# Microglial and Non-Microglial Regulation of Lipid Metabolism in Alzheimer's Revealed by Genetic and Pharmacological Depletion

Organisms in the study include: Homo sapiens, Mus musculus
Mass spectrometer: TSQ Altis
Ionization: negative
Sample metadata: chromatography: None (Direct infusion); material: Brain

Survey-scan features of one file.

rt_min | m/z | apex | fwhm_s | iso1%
0.86 | 757.0 | 9.4e4 | 11 | -
0.86 | 684.2 | 9.1e4 | 3 | -
0.86 | 656.2 | 7.9e4 | 7 | -
0.86 | 912.5 | 6.6e4 | 9 | -
0.86 | 677.7 | 5.3e4 | 6 | -
0.87 | 777.6 | 1.4e5 | 21 | -
0.87 | 863.9 | 1.1e5 | 5 | -
0.87 | 718.5 | 1.0e5 | 36 | -
0.88 | 693.0 | 1.4e5 | 9 | -
0.88 | 605.5 | 8.7e4 | 15 | -
0.88 | 751.9 | 7.9e4 | 10 | -
0.88 | 618.8 | 7.2e4 | 6 | -
0.88 | 962.0 | 3.3e4 | 5 | -
0.90 | 750.1 | 1.0e5 | 7 | -
0.90 | 907.1 | 5.3e4 | 5 | -
0.91 | 602.6 | 9.0e4 | 9 | -
0.91 | 895.4 | 6.9e4 | 5 | -
0.92 | 860.9 | 1.3e5 | 19 | -
0.94 | 773.9 | 8.5e4 | 5 | -
0.95 | 859.6 | 7.6e4 | 8 | -
